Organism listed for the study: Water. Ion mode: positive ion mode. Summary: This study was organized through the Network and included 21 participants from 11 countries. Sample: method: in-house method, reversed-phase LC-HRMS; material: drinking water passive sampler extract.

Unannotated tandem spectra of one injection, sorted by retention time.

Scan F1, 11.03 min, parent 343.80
strong (>30%): 75.0258 117.0722 286.2202 287.2233
medium (5-30%): 76.0249 230.2096 242.2296 288.2210
weak (<5%): 77.0231 118.0357 243.2317 328.2585 328.2687

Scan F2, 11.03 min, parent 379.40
strong (>30%): 75.0258 117.0722 256.2100 286.2178 328.2662 368.2606
medium (5-30%): 76.0236 118.0295 149.0236 182.1906 257.2112 267.0005 274.2166 287.2161 300.2013 329.2662 342.2506 369.2628

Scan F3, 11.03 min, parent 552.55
strong (>30%): 117.0722 286.2178 328.2713 346.2810
medium (5-30%): 75.0258 75.0307 177.0432 281.0487 287.2233 329.2636 338.0493 347.2792 358.1426 358.1586 359.1523 368.2498 399.1501 403.1476 435.1735 436.1686 438.1682 438.1800

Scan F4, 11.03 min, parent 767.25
strong (>30%): 328.2662 338.0493 340.0518
medium (5-30%): 117.0737 285.0473 286.2226 329.2662 336.0502 342.0445 346.2758 368.2606 391.0558 393.0583 395.0379 444.0635 446.0573 448.0525 497.0654 499.0612 501.0610

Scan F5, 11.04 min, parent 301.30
strong (>30%): 75.0262 286.2185 286.2232
medium (5-30%): 76.0264 242.2280 287.2216 287.2312 287.2383 288.2050 288.2193
weak (<5%): 88.0573 117.0726 243.2301 243.2323 243.2345 258.1832 258.1923 288.2241 288.2313

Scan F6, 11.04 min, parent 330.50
strong (>30%): 75.0249
medium (5-30%): 76.0264 117.0726 242.2280 286.2185 287.2216 287.2264 328.2644
weak (<5%): 77.0222

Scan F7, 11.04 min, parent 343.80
strong (>30%): 75.0249 286.2209
medium (5-30%): 76.0264 117.0726 230.2123 242.2280 287.2192 288.2193
weak (<5%): 77.0222 243.2345 287.2407 328.2669

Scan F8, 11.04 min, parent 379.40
strong (>30%): 75.0249 117.0711 118.0299 256.2084 286.2185 328.2618 328.2746 368.2533 368.2641
medium (5-30%): 73.0455 76.0240 149.0241 242.2302 257.2118 267.0058 274.2220 287.2264 329.2721 338.3406 369.2636

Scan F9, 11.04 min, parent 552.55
strong (>30%): 117.0741 286.2209 328.2644 346.2766 358.1461
medium (5-30%): 75.0274 89.0608 135.0799 287.2216 288.2265 328.2542 347.2799 358.1674 359.1397 368.2505 368.2587 393.1151 399.1481 403.1400 436.1636 438.1632 438.1809

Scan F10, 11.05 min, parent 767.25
strong (>30%): 328.2644 338.0475 340.0500 346.2739
medium (5-30%): 117.0726 283.0511 285.0504 286.2209 287.0424 329.2669 336.0587 342.0453 368.2478 389.0593 391.0511 393.0480 395.0444 444.0555 446.0582 448.0474 499.0559

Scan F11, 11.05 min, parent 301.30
strong (>30%): 75.0246 286.2208
medium (5-30%): 76.0273 242.2301 287.2191 288.2192
weak (<5%): 71.0838 74.0419 77.0231 88.0556 117.0738 118.0312 242.2498 243.2300 258.1831 288.2097

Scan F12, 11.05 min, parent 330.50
strong (>30%): 75.0258
medium (5-30%): 76.0261 117.0723 242.2257 242.2301 286.2208 287.2191 287.2239 328.2669
weak (<5%): 77.0231

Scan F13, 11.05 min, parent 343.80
strong (>30%): 75.0246 286.2184
medium (5-30%): 76.0236 117.0738 230.2143 242.2279 287.2239
weak (<5%): 243.2344 288.2192 328.2644

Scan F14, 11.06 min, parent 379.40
strong (>30%): 75.0270 117.0738 256.2083 286.2232 328.2669 368.2615
medium (5-30%): 77.0243 118.0296 149.0204 242.2301 257.2049 266.9965 274.2172 287.2239 329.2644 355.0696 369.2556 370.2700

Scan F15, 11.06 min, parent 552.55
strong (>30%): 75.0258 117.0707 286.2232 328.2669 346.2818
medium (5-30%): 281.0540 286.2422 287.2120 287.2215 304.2283 329.2721 346.2608 347.2826 358.1568 368.2452 378.0952 395.1174 403.1373 403.1515 436.1639 438.1664 438.1930

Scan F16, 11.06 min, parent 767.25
strong (>30%): 328.2669 329.2695 336.0535 338.0527 340.0448 346.2766 391.0540 393.0565 446.0525
medium (5-30%): 117.0707 117.0769 283.0439 285.0384 285.0479 286.2184 287.0446 342.0505 444.0558 448.0477

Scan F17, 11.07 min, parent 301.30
strong (>30%): 75.0257 286.2178 287.2234
medium (5-30%): 74.0454 76.0259 117.0705 242.2274 243.2339 287.2401 288.2235
weak (<5%): 74.0405 77.0192 88.0554 258.1871

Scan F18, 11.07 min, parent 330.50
strong (>30%): 75.0245
medium (5-30%): 76.0259 117.0720 242.2296 286.2202 287.2210 328.2663
weak (<5%): 77.0217

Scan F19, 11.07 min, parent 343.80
strong (>30%): 75.0257 286.2202
medium (5-30%): 76.0272 117.0720 242.2340 287.2234 288.2235
weak (<5%): 77.0242 230.2096 243.2295 328.2663

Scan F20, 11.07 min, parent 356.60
strong (>30%): 75.0257 117.0720 256.2123
medium (5-30%): 74.0393 74.0442 77.0242 118.0294 182.1906 183.1743 200.2013 226.1803 257.2067 257.2248 274.2143 284.2002 286.2178 300.1941 301.2043 342.2403 352.2757 352.2889

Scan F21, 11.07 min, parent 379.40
strong (>30%): 75.0257 117.0736 256.2055 286.2202 328.2689 368.2499 368.2689
medium (5-30%): 117.0659 117.0827 118.0340 149.0184 197.1554 257.2134 267.0028 274.2213 286.1964 287.2234 300.1965 329.2663 329.2766 342.2455 369.2629

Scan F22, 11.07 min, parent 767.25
strong (>30%): 328.2612 338.0468
medium (5-30%): 117.0720 285.0497 286.2202 329.2663 336.0580 340.0415 342.0368 346.2707 346.2812 352.2916 368.2581 391.0477 393.0530 444.0519 446.0456 497.0564 499.0522

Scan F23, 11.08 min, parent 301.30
strong (>30%): 75.0257 286.2205 287.2260
medium (5-30%): 131.9324 242.2276 258.1942 286.2468 288.2213
weak (<5%): 76.0260 77.0230 88.0582 131.9275 243.2319 286.1990 288.2333

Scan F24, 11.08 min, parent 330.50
strong (>30%): 75.0245
medium (5-30%): 76.0260 117.0722 242.2298 286.2181 287.2213 328.2666
weak (<5%): 77.0218

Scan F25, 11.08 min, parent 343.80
strong (>30%): 75.0257 286.2181
medium (5-30%): 117.0722 242.2276 287.2213
weak (<5%): 76.0260 230.2098 288.2142 328.2717

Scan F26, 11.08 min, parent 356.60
strong (>30%): 75.0257 117.0706 118.0295 182.1927 256.2057
medium (5-30%): 74.0430 77.0218 180.1744 183.1707 183.1783 200.2075 226.1806 257.2115 274.2146 282.1876 284.2076 286.2133 286.2205 300.2017 342.2459 352.2734 352.2893

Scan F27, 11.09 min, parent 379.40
strong (>30%): 75.0257 117.0722 118.0326 256.2035 256.2125 286.2181 328.2615 368.2557
medium (5-30%): 73.0439 75.0331 133.0884 149.0237 257.2115 267.0031 274.2122 274.2216 287.2165 300.1993 329.2666 369.2633

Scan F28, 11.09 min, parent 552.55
strong (>30%): 117.0737 286.2205 328.2641 346.2789
medium (5-30%): 75.0270 117.0813 166.9041 287.2189 287.2308 288.2190 347.2849 358.1458 359.1502 368.2584 403.1397 436.1723 438.1630 438.1837

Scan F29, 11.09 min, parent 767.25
strong (>30%): 328.2717 336.0506 338.0524 340.0471 346.2867 446.0520
medium (5-30%): 117.0737 285.0453 286.2181 287.0444 329.2692 342.0424 368.2638 391.0509 393.0562 395.0385 444.0583 448.0532 497.0443 499.0558 501.0556

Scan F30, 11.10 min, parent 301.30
strong (>30%): 75.0257 286.2205
medium (5-30%): 76.0248 242.2320 287.2165 287.2428 288.2214
weak (<5%): 71.0862 74.0430 88.0568 117.0706 243.2297

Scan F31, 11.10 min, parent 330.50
strong (>30%): 75.0257
medium (5-30%): 76.0273 117.0722 286.2205 287.2237
weak (<5%): 242.2254 242.2320 328.2692

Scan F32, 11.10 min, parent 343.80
strong (>30%): 75.0257 286.2205 287.2189
medium (5-30%): 117.0722 242.2276 242.2320 287.2069
weak (<5%): 76.0260 230.2098 230.2162 242.2408 287.2428 288.2166 288.2262 328.2641

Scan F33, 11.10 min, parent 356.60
strong (>30%): 75.0257 256.2103
medium (5-30%): 76.0273 117.0752 118.0295 128.0886 182.1888 183.1764 200.2015 226.1806 257.2024 257.2160 274.2263 284.1909 284.2029 286.2181 300.2042 300.2139 352.2760
weak (<5%): 254.8709 342.2433

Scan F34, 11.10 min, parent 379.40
strong (>30%): 75.0270 117.0722 256.2080 286.2229 287.2213 328.2717 368.2584
medium (5-30%): 75.0331 118.0326 149.0237 256.2283 257.2115 266.9962 274.2169 300.1968 329.2589 329.2718 369.2552 369.2660 370.2723

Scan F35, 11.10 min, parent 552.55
strong (>30%): 117.0722 286.2181 328.2692 346.2815
medium (5-30%): 75.0257 281.0561 287.2213 287.2308 288.2118 328.2590 329.2641 347.2744 358.1511 368.2557 378.0948 393.1177 399.1648 403.1511 436.1517 436.1664 437.1686 438.1748

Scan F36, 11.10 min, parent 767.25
strong (>30%): 328.2692 336.0506 338.0524 340.0497
medium (5-30%): 117.0722 283.0484 285.0453 286.2133 286.2229 287.0492 329.2692 342.0450 346.2789 368.2665 391.0536 393.0506 395.0498 444.0583 446.0640 448.0532 499.0558

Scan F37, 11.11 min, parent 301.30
strong (>30%): 75.0256 286.2199
medium (5-30%): 242.2359 286.2390 287.2255 288.2136 288.2256
weak (<5%): 71.0836 76.0259 77.0204 88.0567 117.0735 118.0308 243.2248 243.2402 256.2007 258.1891

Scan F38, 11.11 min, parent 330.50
strong (>30%): 75.0256
medium (5-30%): 76.0259 117.0735 286.2199 287.2231
weak (<5%): 242.2316 328.2634 328.2685

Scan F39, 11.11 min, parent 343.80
strong (>30%): 75.0256 286.2176
medium (5-30%): 117.0719 117.0750 242.2294 242.2337 287.2207 287.2303 288.2208
weak (<5%): 76.0246 76.0271 230.2050 230.2115 286.2414 328.2660

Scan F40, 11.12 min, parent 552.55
strong (>30%): 117.0735 286.2176 328.2685 346.2729 358.1424
medium (5-30%): 75.0268 133.0865 179.0379 287.2231 368.2577 399.1612 403.1361 403.1559 436.1656 436.1832 437.1736 438.1769 440.1811

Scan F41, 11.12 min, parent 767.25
strong (>30%): 328.2660 338.0517 340.0464 346.2756
medium (5-30%): 117.0719 283.0502 285.0447 286.2223 287.0438 329.2737 336.0500 342.0391 342.0495 389.0583 391.0584 393.0526 444.0604 446.0541 448.0493 499.0517

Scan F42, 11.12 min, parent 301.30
strong (>30%): 75.0257 286.2202
medium (5-30%): 76.0272 242.2296 287.2210 288.2187
weak (<5%): 71.0837 74.0417 88.0581 117.0736 243.2273 286.2489

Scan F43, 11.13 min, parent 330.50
strong (>30%): 75.0257
medium (5-30%): 76.0259 117.0736 242.2318 286.2179 287.2210 328.2663

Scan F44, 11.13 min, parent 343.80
strong (>30%): 75.0257 286.2179 287.2186 287.2282
medium (5-30%): 76.0272 117.0720 242.2296
weak (<5%): 230.2139 288.2187 288.2235 288.2283 328.2663

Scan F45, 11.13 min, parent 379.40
strong (>30%): 75.0269 117.0720 256.2078 286.2202 328.2689 368.2527
medium (5-30%): 76.0284 77.0229 118.0309 133.0867 149.0201 257.2135 267.0006 274.2144 287.2114 287.2210 288.2139 300.2014 329.2715 342.2508 369.2603

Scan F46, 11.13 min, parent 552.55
strong (>30%): 117.0720 286.2179 287.2162 328.2663 346.2733 436.1719
medium (5-30%): 75.0245 286.2012 329.2740 347.2767 358.1508 358.1615 359.1552 368.2527 369.2603 397.2223 403.1394 403.1507 437.1741 438.1804

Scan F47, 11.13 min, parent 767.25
strong (>30%): 328.2638 338.0521
medium (5-30%): 117.0690 285.0497 286.2179 329.2638 336.0529 340.0442 342.0421 346.2759 368.2500 368.2608 391.0505 393.0446 444.0609 446.0487 448.0468

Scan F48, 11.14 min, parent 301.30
strong (>30%): 75.0257 286.2180
medium (5-30%): 76.0248 76.0272 88.0581 242.2319 286.2347 287.2212 287.2283 287.2331 288.2117 288.2237
weak (<5%): 76.0297 88.0555 88.0621 117.0706 242.2451 258.1873 287.2044

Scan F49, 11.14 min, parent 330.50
strong (>30%): 75.0257
medium (5-30%): 76.0260 117.0721 286.2204
weak (<5%): 77.0230 242.2319 287.2235 328.2640 328.2691

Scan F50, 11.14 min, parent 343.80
strong (>30%): 75.0257 286.2204
medium (5-30%): 117.0721 242.2276 287.2212
weak (<5%): 76.0260 77.0242 230.2140 288.2189 328.2665

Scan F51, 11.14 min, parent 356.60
strong (>30%): 75.0257 117.0752 182.1888 256.2057
medium (5-30%): 69.0671 74.0430 117.0599 118.0341 183.1763 183.1935 200.1974 226.1656 226.1826 257.2136 258.2235 274.2122 284.2004 284.2170 286.2156 286.2252 342.2458 352.2997

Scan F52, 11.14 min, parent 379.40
strong (>30%): 75.0269 117.0737 256.2057 256.2147 286.2180 328.2665 368.2610
medium (5-30%): 73.0451 75.0208 117.0660 118.0325 149.0236 182.1945 257.2136 274.2192 287.2116 287.2260 300.2041 329.2716 342.2510 369.2523 369.2686

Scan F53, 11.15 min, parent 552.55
strong (>30%): 75.0245 117.0721 286.2180 328.2640 328.2767 346.2788 358.1403
medium (5-30%): 203.9751 287.2260 304.2329 347.2690 359.1581 368.2556 378.0892 393.1288 397.2169 399.1534 400.1911 403.1453 436.1633 436.1810 438.1718

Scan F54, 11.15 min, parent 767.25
strong (>30%): 328.2665 338.0522 340.0495
medium (5-30%): 117.0752 285.0475 286.2180 287.0419 329.2716 336.0505 342.0318 342.0475 346.2814 389.0617 391.0479 391.0591 393.0476 444.0522 446.0549 448.0471 497.0504 499.0525 501.0491

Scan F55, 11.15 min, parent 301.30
strong (>30%): 75.0245 286.2179
medium (5-30%): 242.2275 258.1895 287.2234 288.2212 288.2307
weak (<5%): 76.0248 117.0691 118.0294 243.2340 258.1804 286.1965

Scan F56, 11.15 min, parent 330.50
strong (>30%): 75.0257
medium (5-30%): 76.0272 117.0721 286.2179 287.2234
weak (<5%): 242.2297 328.2664

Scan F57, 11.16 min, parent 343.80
strong (>30%): 75.0257 286.2179
medium (5-30%): 76.0260 117.0721 242.2297 287.2187 288.2236
weak (<5%): 77.0242 230.2161 328.2639

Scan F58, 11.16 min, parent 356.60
strong (>30%): 75.0257 117.0706 256.2056
medium (5-30%): 83.0873 101.0616 118.0356 163.1496 182.1887 183.1706 183.1763 200.1994 226.1804 257.2135 274.2074 274.2191 284.2003 285.2070 286.2227 342.2430 344.2710 352.2784 352.2917

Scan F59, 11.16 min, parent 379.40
strong (>30%): 75.0245 117.0736 256.2056 286.2203 328.2664 368.2663
medium (5-30%): 73.0451 76.0248 118.0294 149.0219 256.1830 257.2158 274.2214 287.2282 300.1893 329.2766 342.2509 369.2603

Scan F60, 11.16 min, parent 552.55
strong (>30%): 286.2203 328.2715 346.2813
medium (5-30%): 75.0269 89.0576 117.0736 281.0536 286.2370 287.2306 328.2587 329.2690 347.2820 358.1375 358.1455 368.2555 393.1202 397.2083 399.1589 403.1479 436.1808 437.1830 438.1804
